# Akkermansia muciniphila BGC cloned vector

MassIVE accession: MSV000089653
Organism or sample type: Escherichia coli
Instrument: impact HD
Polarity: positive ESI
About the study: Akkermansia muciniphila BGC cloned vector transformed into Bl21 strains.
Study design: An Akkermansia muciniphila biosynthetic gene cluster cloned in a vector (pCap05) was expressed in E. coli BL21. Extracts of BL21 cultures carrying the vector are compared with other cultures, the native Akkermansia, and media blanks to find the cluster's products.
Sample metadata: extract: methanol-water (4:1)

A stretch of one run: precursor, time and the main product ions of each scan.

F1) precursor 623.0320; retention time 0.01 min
289.9438 0.058 | 290.9271 0.038 | 291.9375 0.041 | 331.9545 0.097 | 333.9485 0.037 | 351.9588 0.062 | 393.9702 0.199 | 413.9776 0.131 | 415.9714 0.109 | 455.9875 0.149 | 457.9842 0.063 | 475.9935 0.195 | 477.9883 0.341 | 478.9926 0.035 | 540.0060 0.877 | 541.0055 0.090 | 558.0176 0.281 | 559.0220 0.035 | 623.0318 1.000

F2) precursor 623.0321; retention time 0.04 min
269.9337 0.043 | 289.9442 0.062 | 291.9392 0.039 | 331.9541 0.087 | 333.9491 0.038 | 351.9599 0.061 | 373.9654 0.037 | 393.9698 0.201 | 413.9763 0.115 | 415.9716 0.113 | 455.9870 0.158 | 457.9840 0.060 | 475.9927 0.188 | 477.9885 0.327 | 478.9856 0.037 | 540.0057 0.840 | 541.0090 0.097 | 558.0171 0.298 | 623.0317 1.000

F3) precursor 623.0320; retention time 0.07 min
125.9916 0.038 | 269.9364 0.041 | 289.9433 0.057 | 331.9537 0.095 | 351.9595 0.072 | 353.9561 0.042 | 373.9637 0.038 | 393.9698 0.210 | 395.9687 0.048 | 413.9765 0.109 | 415.9714 0.095 | 455.9859 0.175 | 457.9819 0.046 | 475.9928 0.173 | 477.9890 0.357 | 478.9894 0.039 | 540.0057 0.872 | 541.0104 0.106 | 558.0157 0.292 | 623.0322 1.000

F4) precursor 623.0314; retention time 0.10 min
269.9387 0.035 | 289.9432 0.066 | 290.9275 0.040 | 331.9538 0.091 | 351.9602 0.065 | 353.9551 0.050 | 393.9700 0.158 | 413.9771 0.111 | 415.9743 0.117 | 455.9884 0.128 | 457.9828 0.056 | 475.9940 0.186 | 477.9895 0.327 | 478.9871 0.043 | 540.0056 0.835 | 541.0089 0.084 | 558.0161 0.282 | 559.0198 0.043 | 623.0322 1.000

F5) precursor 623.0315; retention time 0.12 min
269.9363 0.037 | 289.9430 0.047 | 291.9390 0.038 | 331.9551 0.097 | 333.9508 0.047 | 351.9587 0.076 | 353.9553 0.049 | 373.9632 0.043 | 393.9710 0.185 | 411.9809 0.036 | 413.9760 0.125 | 415.9721 0.113 | 455.9871 0.167 | 457.9829 0.057 | 475.9940 0.184 | 477.9887 0.354 | 540.0056 0.840 | 541.0074 0.092 | 558.0162 0.286 | 559.0191 0.041 | 623.0319 1.000

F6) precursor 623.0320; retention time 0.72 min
187.1082 0.045 | 289.9429 0.069 | 291.9391 0.036 | 331.9538 0.096 | 351.9591 0.063 | 353.9562 0.045 | 393.9708 0.160 | 395.9659 0.038 | 413.9759 0.099 | 415.9727 0.111 | 455.9867 0.178 | 457.9825 0.049 | 475.9928 0.167 | 477.9889 0.358 | 540.0061 0.843 | 541.0071 0.106 | 558.0153 0.252 | 623.0318 1.000

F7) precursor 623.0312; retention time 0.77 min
287.9481 0.039 | 289.9431 0.064 | 331.9547 0.100 | 351.9602 0.080 | 393.9712 0.182 | 413.9766 0.111 | 415.9725 0.106 | 455.9881 0.155 | 457.9820 0.044 | 475.9919 0.193 | 477.9892 0.344 | 478.9852 0.047 | 540.0055 0.937 | 541.0098 0.099 | 558.0164 0.299 | 623.0322 1.000

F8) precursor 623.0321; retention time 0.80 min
289.9422 0.058 | 290.9289 0.038 | 331.9543 0.087 | 351.9601 0.056 | 393.9705 0.158 | 413.9761 0.105 | 415.9729 0.090 | 455.9886 0.135 | 457.9860 0.042 | 475.9929 0.149 | 477.9893 0.324 | 478.9874 0.046 | 540.0062 0.865 | 541.0109 0.093 | 558.0162 0.274 | 559.0211 0.035 | 623.0315 1.000

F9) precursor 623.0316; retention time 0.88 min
289.9442 0.037 | 331.9532 0.082 | 351.9608 0.052 | 353.9569 0.049 | 393.9699 0.188 | 413.9755 0.089 | 415.9733 0.107 | 455.9887 0.134 | 457.9832 0.051 | 475.9935 0.168 | 477.9893 0.299 | 478.9901 0.049 | 540.0059 0.813 | 541.0076 0.100 | 558.0168 0.246 | 623.0319 1.000

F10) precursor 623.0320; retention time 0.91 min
125.9918 0.042 | 259.0927 0.058 | 289.9416 0.043 | 331.9540 0.079 | 351.9610 0.061 | 353.9558 0.039 | 393.9709 0.168 | 413.9771 0.125 | 415.9727 0.099 | 455.9875 0.117 | 457.9856 0.049 | 475.9943 0.181 | 477.9894 0.295 | 540.0056 0.816 | 541.0093 0.113 | 558.0165 0.313 | 623.0327 1.000

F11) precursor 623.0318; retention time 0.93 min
287.9475 0.041 | 290.9277 0.037 | 331.9532 0.103 | 351.9618 0.060 | 353.9597 0.043 | 393.9698 0.165 | 413.9781 0.105 | 415.9728 0.116 | 455.9862 0.173 | 457.9838 0.044 | 475.9936 0.173 | 477.9901 0.295 | 478.9849 0.038 | 540.0060 0.767 | 541.0107 0.093 | 558.0166 0.268 | 623.0326 1.000

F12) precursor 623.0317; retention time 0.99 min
289.9417 0.046 | 331.9531 0.086 | 351.9618 0.064 | 353.9558 0.037 | 393.9708 0.155 | 413.9769 0.100 | 415.9718 0.110 | 455.9883 0.141 | 475.9938 0.176 | 477.9886 0.322 | 540.0054 0.742 | 541.0092 0.095 | 558.0171 0.260 | 559.0198 0.034 | 623.0323 1.000

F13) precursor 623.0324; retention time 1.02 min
289.9429 0.059 | 331.9529 0.078 | 351.9595 0.038 | 393.9705 0.178 | 413.9772 0.090 | 415.9712 0.093 | 455.9876 0.145 | 457.9846 0.037 | 475.9938 0.155 | 477.9888 0.310 | 478.9858 0.035 | 540.0049 0.720 | 541.0080 0.097 | 558.0171 0.278 | 623.0316 1.000

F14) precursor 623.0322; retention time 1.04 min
287.9479 0.036 | 289.9438 0.054 | 290.9272 0.040 | 331.9540 0.080 | 333.9482 0.039 | 351.9595 0.067 | 373.9649 0.039 | 393.9692 0.183 | 413.9770 0.113 | 415.9727 0.113 | 455.9871 0.142 | 457.9835 0.065 | 475.9930 0.192 | 477.9888 0.330 | 540.0056 0.878 | 541.0095 0.100 | 558.0169 0.249 | 623.0317 1.000

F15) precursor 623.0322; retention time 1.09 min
289.9434 0.045 | 331.9545 0.089 | 333.9493 0.038 | 351.9602 0.062 | 393.9701 0.187 | 413.9777 0.109 | 415.9710 0.108 | 455.9865 0.162 | 457.9850 0.061 | 475.9942 0.194 | 477.9897 0.336 | 478.9849 0.038 | 540.0060 0.890 | 541.0093 0.090 | 558.0166 0.283 | 623.0320 1.000

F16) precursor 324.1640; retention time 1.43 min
70.0663 0.142 | 84.0447 0.037 | 112.0881 0.085 | 129.1041 0.068 | 133.0627 0.025 | 141.1034 0.029 | 151.0868 0.027 | 155.0865 0.053 | 157.1086 0.029 | 166.0607 0.036 | 169.0883 0.025 | 174.1365 0.028 | 178.0906 0.076 | 181.1351 0.024 | 183.1259 0.050 | 183.1496 0.081 | 195.0740 0.025 | 200.1503 0.081 | 209.0919 0.024 | 210.0896 0.066 | 212.1054 0.030 | 213.0889 0.120 | 213.1246 0.036 | 226.1187 0.022 | 227.1153 0.055 | 229.1554 0.072 | 244.1360 0.041 | 245.1489 0.039 | 254.1258 0.068 | 255.1108 0.050 | 269.1592 0.054 | 271.1504 0.039 | 272.1364 1.000 | 273.1380 0.112 | 274.1451 0.029 | 292.1648 0.076

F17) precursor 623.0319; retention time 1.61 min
289.9421 0.050 | 331.9532 0.090 | 333.9493 0.039 | 351.9584 0.073 | 353.9561 0.039 | 393.9720 0.164 | 413.9769 0.107 | 415.9734 0.128 | 455.9882 0.146 | 457.9833 0.049 | 475.9929 0.156 | 477.9895 0.296 | 478.9852 0.037 | 540.0060 0.855 | 541.0086 0.116 | 558.0167 0.286 | 623.0317 1.000

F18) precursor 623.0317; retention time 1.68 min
289.9430 0.041 | 331.9545 0.076 | 351.9598 0.047 | 353.9552 0.042 | 393.9711 0.138 | 413.9781 0.101 | 415.9714 0.102 | 455.9868 0.152 | 457.9841 0.043 | 475.9932 0.150 | 477.9886 0.304 | 540.0051 0.795 | 541.0100 0.091 | 558.0166 0.255 | 623.0325 1.000

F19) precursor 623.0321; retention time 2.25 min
289.9435 0.059 | 331.9535 0.084 | 351.9599 0.066 | 353.9585 0.039 | 393.9708 0.186 | 413.9773 0.113 | 415.9723 0.094 | 455.9867 0.154 | 457.9841 0.044 | 475.9945 0.190 | 477.9879 0.310 | 478.9879 0.048 | 540.0059 0.803 | 541.0100 0.094 | 558.0166 0.272 | 559.0206 0.037 | 623.0323 1.000

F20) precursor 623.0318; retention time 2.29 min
289.9435 0.044 | 331.9529 0.073 | 351.9604 0.051 | 393.9711 0.147 | 395.9674 0.042 | 413.9762 0.098 | 415.9709 0.118 | 455.9886 0.152 | 457.9840 0.040 | 475.9932 0.166 | 477.9893 0.271 | 540.0049 0.754 | 541.0085 0.089 | 558.0175 0.266 | 623.0319 1.000

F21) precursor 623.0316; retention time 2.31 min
289.9432 0.050 | 331.9544 0.101 | 351.9606 0.054 | 353.9574 0.039 | 393.9700 0.187 | 413.9764 0.101 | 415.9723 0.128 | 455.9880 0.177 | 457.9838 0.061 | 475.9920 0.165 | 477.9888 0.279 | 540.0065 0.922 | 541.0070 0.106 | 558.0153 0.297 | 559.0144 0.039 | 623.0320 1.000

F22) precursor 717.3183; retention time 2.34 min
121.0276 0.076 | 126.0548 0.065 | 144.0662 0.060 | 151.0391 0.065 | 167.0352 0.131 | 179.0351 0.082 | 186.0761 0.120 | 187.1094 0.065 | 197.0449 0.192 | 204.0814 0.123 | 215.0542 0.133 | 229.1566 0.072 | 232.0792 0.064 | 238.0751 0.066 | 244.1307 0.129 | 256.0830 0.110 | 274.0914 1.000 | 275.0966 0.180 | 292.1030 0.268 | 366.1386 0.079 | 399.1830 0.061 | 452.2115 0.104 | 470.2216 0.189 | 471.2238 0.066 | 474.2588 0.060 | 488.2377 0.125 | 541.2705 0.077 | 551.2822 0.067 | 558.2553 0.298 | 559.2699 0.073 | 569.2936 0.257 | 577.3170 0.059 | 587.3005 0.193 | 605.3152 0.106 | 658.3411 0.161 | 714.3350 0.059

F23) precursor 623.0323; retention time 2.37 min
289.9437 0.054 | 329.9572 0.043 | 331.9520 0.103 | 351.9614 0.059 | 353.9568 0.044 | 393.9693 0.192 | 395.9690 0.042 | 413.9748 0.102 | 415.9720 0.108 | 455.9867 0.171 | 457.9847 0.053 | 475.9922 0.179 | 477.9887 0.391 | 540.0054 0.927 | 541.0070 0.102 | 558.0154 0.288 | 623.0319 1.000

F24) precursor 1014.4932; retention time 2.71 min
230.1135 0.015 | 245.0968 0.047 | 356.1254 0.016 | 358.1794 0.044 | 402.2342 0.017 | 415.2003 0.014 | 450.2705 0.016 | 486.2723 0.016 | 514.2698 0.030 | 528.3027 0.020 | 549.2672 0.026 | 582.3260 0.049 | 583.3264 0.017 | 613.2662 0.060 | 614.2711 0.018 | 629.3022 0.022 | 646.3229 0.151 | 647.3276 0.037 | 648.3220 0.017 | 662.3516 0.031 | 698.3516 0.036 | 698.4062 0.016 | 726.3483 0.085 | 727.3549 0.030 | 783.3726 0.028 | 818.4418 0.024 | 854.4418 0.021 | 882.4382 0.089 | 883.4387 0.044 | 884.4416 0.016 | 950.4955 0.126 | 951.5032 0.048 | 952.5056 0.023 | 997.4655 0.054 | 998.4648 0.030 | 1014.4931 1.000

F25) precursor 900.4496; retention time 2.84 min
181.0970 0.019 | 240.1355 0.013 | 245.0957 0.147 | 246.0995 0.020 | 330.1838 0.019 | 351.1663 0.019 | 356.1272 0.030 | 358.1801 0.062 | 359.1825 0.016 | 369.1790 0.025 | 415.2020 0.020 | 435.2263 0.016 | 441.2165 0.016 | 466.2299 0.022 | 468.2816 0.093 | 469.2845 0.024 | 521.2750 0.019 | 532.2796 0.264 | 533.2825 0.071 | 534.2817 0.019 | 549.2665 0.048 | 613.2641 0.086 | 614.2675 0.025 | 662.3497 0.047 | 663.3521 0.024 | 698.3541 0.048 | 699.3558 0.016 | 726.3499 0.127 | 727.3525 0.045 | 728.3556 0.013 | 783.3708 0.026 | 836.4502 0.140 | 837.4553 0.064 | 838.4557 0.017 | 882.4373 0.019 | 900.4503 1.000

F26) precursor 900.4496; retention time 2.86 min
181.0965 0.023 | 240.1353 0.019 | 244.1289 0.018 | 245.0958 0.175 | 246.0997 0.017 | 330.1852 0.022 | 351.1678 0.019 | 356.1264 0.045 | 358.1795 0.070 | 369.1761 0.032 | 415.2021 0.022 | 435.2265 0.021 | 441.2149 0.017 | 466.2282 0.024 | 468.2816 0.096 | 469.2832 0.031 | 521.2722 0.031 | 532.2795 0.285 | 533.2836 0.083 | 534.2819 0.027 | 549.2670 0.053 | 613.2664 0.092 | 614.2679 0.038 | 634.3566 0.021 | 662.3512 0.067 | 663.3561 0.021 | 698.3522 0.054 | 699.3594 0.018 | 726.3481 0.132 | 727.3531 0.046 | 783.3721 0.025 | 836.4502 0.162 | 837.4545 0.064 | 838.4579 0.020 | 882.4388 0.019 | 900.4500 1.000

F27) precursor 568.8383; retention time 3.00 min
70.0666 0.078 | 72.0820 0.017 | 84.0819 0.015 | 86.0969 0.029 | 129.1022 0.073 | 133.0613 0.067 | 141.1019 0.015 | 169.0980 0.016 | 183.1489 0.016 | 186.1240 0.086 | 197.1284 0.015 | 198.1239 0.031 | 213.0872 0.127 | 214.1192 0.020 | 226.1191 0.192 | 227.1206 0.022 | 228.1713 0.015 | 230.1139 1.000 | 231.1167 0.116 | 243.1373 0.027 | 284.1246 0.050 | 329.1821 0.034 | 339.2033 0.137 | 340.2051 0.025 | 356.2212 0.023 | 397.2086 0.034 | 438.2697 0.014 | 440.2507 0.026 | 451.2233 0.014 | 453.2836 0.017 | 468.2455 0.231 | 469.2483 0.060 | 496.2750 0.016 | 553.3358 0.026 | 566.3666 0.015 | 567.3143 0.028

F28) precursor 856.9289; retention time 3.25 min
70.0663 0.032 | 120.0806 0.046 | 147.0757 0.034 | 217.1327 0.043 | 227.1025 0.039 | 229.1551 0.073 | 230.1145 0.045 | 244.1304 0.231 | 245.1278 0.066 | 323.1728 0.026 | 326.2077 0.037 | 341.1823 1.000 | 342.1849 0.212 | 344.1819 0.234 | 345.1824 0.059 | 367.2330 0.027 | 440.2456 0.032 | 454.2641 0.031 | 474.2089 0.122 | 475.2169 0.031 | 488.2501 0.113 | 489.2547 0.031 | 514.3031 0.052 | 530.7860 0.031 | 531.2900 0.033 | 542.2638 0.059 | 588.3029 0.177 | 589.3048 0.063 | 613.3099 0.036 | 613.8087 0.038 | 656.3475 0.038 | 659.3406 0.046 | 684.3470 0.244 | 685.3499 0.102 | 686.3531 0.029 | 689.3367 0.051

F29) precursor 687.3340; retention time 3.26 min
70.0664 0.084 | 86.0970 0.020 | 167.0820 0.067 | 171.0763 0.024 | 183.1492 0.045 | 184.1081 0.040 | 185.0920 0.036 | 189.0870 0.041 | 195.0768 0.022 | 212.1032 0.192 | 213.1076 0.025 | 217.0821 0.216 | 218.0849 0.020 | 229.1550 1.000 | 230.1581 0.134 | 288.1194 0.091 | 309.1469 0.065 | 314.1489 0.034 | 325.1885 0.020 | 343.1982 0.048 | 385.1722 0.023 | 401.1826 0.021 | 419.1943 0.025 | 423.2242 0.026 | 440.2509 0.224 | 441.2550 0.054 | 472.2055 0.024 | 516.2098 0.043 | 534.2196 0.176 | 535.2217 0.044 | 535.2642 0.037 | 601.2632 0.027 | 605.2565 0.021 | 619.2745 0.033 | 647.3041 0.068 | 648.3063 0.027

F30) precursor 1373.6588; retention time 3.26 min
212.1028 0.164 | 229.1550 0.411 | 230.1589 0.064 | 343.1980 0.047 | 419.1920 0.047 | 440.2517 0.938 | 441.2543 0.210 | 442.2579 0.045 | 516.2169 0.041 | 534.2205 0.211 | 553.3364 0.175 | 554.3378 0.046 | 603.2625 0.045 | 605.2549 0.047 | 619.2710 0.062 | 647.3032 0.106 | 706.3065 0.052 | 718.3427 0.043 | 755.3955 0.061 | 803.3198 0.048 | 821.3295 0.184 | 822.3358 0.084 | 906.4200 0.129 | 907.4204 0.049 | 916.4046 0.192 | 917.4150 0.103 | 918.4166 0.042 | 934.4167 1.000 | 935.4183 0.441 | 936.4213 0.119 | 937.4213 0.043 | 1086.5504 0.083 | 1087.5402 0.044 | 1145.5123 0.088 | 1146.5162 0.061 | 1373.6573 0.751

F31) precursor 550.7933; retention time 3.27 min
70.0662 0.109 | 120.0814 0.019 | 133.0612 0.075 | 136.0761 0.230 | 137.0797 0.031 | 155.0816 0.144 | 183.1500 0.152 | 211.1444 0.042 | 213.0874 0.143 | 217.1337 0.157 | 218.1370 0.030 | 228.1708 0.019 | 229.1547 0.052 | 230.1138 1.000 | 231.1170 0.132 | 235.1448 0.190 | 236.1462 0.022 | 240.1710 0.051 | 245.1287 0.107 | 246.1344 0.020 | 252.1348 0.121 | 263.1394 0.099 | 269.1621 0.020 | 326.2077 0.145 | 327.2136 0.022 | 337.2238 0.354 | 338.2271 0.070 | 360.1930 0.045 | 365.2187 0.269 | 366.2228 0.051 | 399.2032 0.087 | 400.2043 0.024 | 464.2875 0.019 | 484.2930 0.038 | 496.2581 0.023 | 512.2849 0.033

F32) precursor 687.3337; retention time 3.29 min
70.0669 0.079 | 86.0976 0.027 | 120.0810 0.028 | 136.0745 0.030 | 167.0814 0.053 | 171.0754 0.027 | 183.1495 0.072 | 184.1061 0.040 | 189.0868 0.048 | 197.1289 0.029 | 211.1451 0.046 | 212.1036 0.207 | 213.1238 0.192 | 217.0828 0.177 | 217.1322 0.031 | 229.1546 1.000 | 230.1574 0.160 | 244.1287 0.083 | 245.1291 0.039 | 263.1401 0.032 | 282.0895 0.037 | 288.1187 0.050 | 309.1460 0.056 | 326.2068 0.065 | 343.1962 0.041 | 360.1868 0.029 | 423.2219 0.027 | 440.2490 0.162 | 441.2518 0.039 | 516.2061 0.028 | 534.2211 0.117 | 535.2217 0.040 | 535.2705 0.049 | 633.8520 0.033 | 647.3069 0.064 | 685.3666 0.223

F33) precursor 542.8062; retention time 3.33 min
70.0664 0.110 | 72.0820 0.029 | 119.0818 0.079 | 126.0553 0.038 | 169.1335 0.148 | 195.0767 0.046 | 195.1141 0.048 | 197.1288 0.245 | 198.1311 0.027 | 199.1090 0.032 | 202.1205 0.035 | 212.1032 0.033 | 213.0879 0.037 | 215.1392 0.027 | 229.1554 0.057 | 230.1137 0.247 | 263.1396 0.858 | 264.1427 0.159 | 280.1658 0.040 | 296.1972 0.214 | 297.1997 0.036 | 298.1769 0.110 | 313.1535 0.027 | 331.1614 0.112 | 360.1923 1.000 | 361.1961 0.215 | 362.1981 0.040 | 367.2721 0.031 | 385.2055 0.027 | 395.2653 0.079 | 397.2444 0.085 | 430.2294 0.038 | 478.2994 0.027 | 496.3136 0.046 | 509.2711 0.037 | 527.2822 0.055

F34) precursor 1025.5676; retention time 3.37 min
169.1333 0.154 | 183.1496 0.082 | 197.1266 0.063 | 211.1452 0.072 | 227.1022 0.058 | 229.1545 0.240 | 294.1818 0.058 | 318.1455 0.080 | 324.2263 0.061 | 326.2045 0.079 | 342.1838 0.073 | 344.1815 0.220 | 351.2040 0.065 | 358.2121 0.092 | 440.2502 0.086 | 441.2512 0.093 | 454.2295 0.064 | 455.2650 0.122 | 472.2379 0.121 | 478.2649 0.135 | 486.2720 0.058 | 552.3759 0.366 | 553.3790 0.109 | 554.3353 0.148 | 555.3331 0.096 | 583.3248 0.245 | 584.3260 0.085 | 591.3485 0.058 | 654.3976 0.089 | 682.3945 0.613 | 683.3972 0.291 | 700.3262 0.058 | 829.4428 0.079 | 926.5029 0.131 | 927.4999 0.118 | 1025.5676 1.000

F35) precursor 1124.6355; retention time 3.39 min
199.1440 0.024 | 342.1815 0.098 | 344.1831 0.108 | 427.2713 0.028 | 454.2281 0.046 | 455.2653 0.121 | 456.2681 0.026 | 472.2405 0.104 | 472.2896 0.050 | 486.2722 0.037 | 554.3322 0.027 | 555.3309 0.047 | 574.3564 0.034 | 583.3250 0.426 | 584.3266 0.138 | 585.3297 0.045 | 653.4031 0.090 | 654.4045 0.045 | 682.3911 0.060 | 683.3969 0.030 | 752.4722 0.024 | 753.4697 0.039 | 781.4620 0.493 | 782.4639 0.228 | 783.4669 0.056 | 827.4305 0.154 | 828.4339 0.066 | 829.4424 0.032 | 880.5292 0.068 | 881.5330 0.031 | 909.4775 0.027 | 926.4994 1.000 | 927.5026 0.509 | 928.5052 0.150 | 929.5120 0.028 | 1124.6366 0.681

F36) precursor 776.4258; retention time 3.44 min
70.0666 0.036 | 148.0609 0.038 | 169.1335 0.034 | 197.1285 0.066 | 229.1554 0.032 | 230.1138 0.150 | 245.1139 1.000 | 246.1168 0.127 | 296.1973 0.127 | 298.1758 0.032 | 331.1618 0.132 | 342.1820 0.065 | 355.1618 0.060 | 373.1699 0.027 | 395.2657 0.081 | 397.2458 0.052 | 430.2302 0.047 | 455.2657 0.092 | 456.2707 0.030 | 472.2926 0.046 | 486.2712 0.031 | 496.3104 0.051 | 527.2844 0.037 | 555.3295 0.045 | 583.3247 0.326 | 584.3250 0.111 | 608.3397 0.050 | 624.3724 0.029 | 626.3512 0.113 | 627.3551 0.036 | 682.3942 0.033 | 697.4243 0.027 | 707.4105 0.136 | 708.4045 0.071 | 725.4205 0.273 | 726.4238 0.105

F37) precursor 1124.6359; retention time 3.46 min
211.1429 0.084 | 229.1559 0.164 | 244.1299 0.137 | 245.1182 0.093 | 326.2095 0.072 | 342.1841 0.163 | 344.1826 0.246 | 345.1889 0.066 | 360.1956 0.156 | 440.2469 0.142 | 441.2567 0.080 | 454.2260 0.081 | 455.2661 0.118 | 472.2462 0.079 | 473.2686 0.067 | 488.2513 0.076 | 583.3236 0.565 | 584.3228 0.161 | 585.3240 0.078 | 588.3047 0.105 | 653.3948 0.098 | 654.4089 0.088 | 680.4005 0.087 | 682.3922 0.104 | 779.4724 0.069 | 781.4603 0.603 | 782.4641 0.267 | 827.4316 0.201 | 828.4313 0.087 | 880.5323 0.103 | 881.5334 0.101 | 926.4968 1.000 | 927.5015 0.733 | 928.5036 0.180 | 1122.6543 0.091 | 1124.6359 0.786

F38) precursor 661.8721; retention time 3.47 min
70.0660 0.076 | 86.0981 0.045 | 101.0707 0.033 | 120.0807 0.027 | 148.0602 0.048 | 169.1351 0.037 | 183.1508 0.041 | 197.1297 0.050 | 209.0912 0.036 | 229.1540 0.081 | 230.1131 0.028 | 244.1323 0.049 | 245.1137 1.000 | 246.1165 0.089 | 263.1362 0.040 | 296.1960 0.037 | 297.1852 0.082 | 298.1762 0.141 | 342.1829 0.097 | 344.1826 0.043 | 355.1617 0.053 | 360.1973 0.028 | 369.2534 0.060 | 397.2448 0.169 | 427.2686 0.038 | 455.2661 0.105 | 456.2719 0.028 | 468.3219 0.035 | 472.2938 0.029 | 478.3062 0.039 | 496.3135 0.225 | 497.3228 0.031 | 555.3352 0.032 | 583.3242 0.208 | 584.3278 0.081 | 593.3604 0.029

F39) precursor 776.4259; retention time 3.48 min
70.0668 0.055 | 148.0599 0.065 | 197.1310 0.054 | 211.1456 0.079 | 227.1026 0.053 | 229.1567 0.196 | 230.1147 0.219 | 244.1309 0.105 | 245.1141 1.000 | 246.1187 0.141 | 296.1967 0.145 | 298.1720 0.061 | 326.2047 0.121 | 331.1645 0.094 | 342.1829 0.102 | 355.1596 0.079 | 358.2003 0.077 | 395.2661 0.105 | 397.2411 0.061 | 430.2286 0.052 | 455.2671 0.103 | 456.2728 0.055 | 457.2640 0.058 | 472.2970 0.064 | 496.3105 0.071 | 555.3310 0.062 | 583.3246 0.383 | 584.3190 0.128 | 608.3447 0.059 | 626.3531 0.126 | 627.3549 0.061 | 682.3959 0.060 | 707.4073 0.088 | 708.4118 0.057 | 725.4186 0.232 | 726.4146 0.061

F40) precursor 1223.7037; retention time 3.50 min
199.1450 0.036 | 342.1822 0.117 | 344.1809 0.093 | 395.2648 0.053 | 427.2708 0.027 | 454.2277 0.037 | 455.2664 0.132 | 456.2676 0.033 | 472.2387 0.102 | 472.2911 0.043 | 486.2736 0.029 | 554.3338 0.040 | 555.3307 0.042 | 583.3236 0.445 | 584.3278 0.148 | 585.3276 0.044 | 639.3869 0.062 | 640.3907 0.029 | 682.3914 0.099 | 683.3977 0.039 | 752.4716 0.192 | 753.4730 0.099 | 781.4586 0.062 | 782.4610 0.028 | 829.4427 0.028 | 880.5294 0.655 | 881.5328 0.338 | 882.5341 0.086 | 909.4745 0.030 | 926.4984 1.000 | 927.5016 0.516 | 928.5042 0.145 | 929.5073 0.025 | 1025.5673 0.109 | 1026.5686 0.049 | 1223.7037 0.824
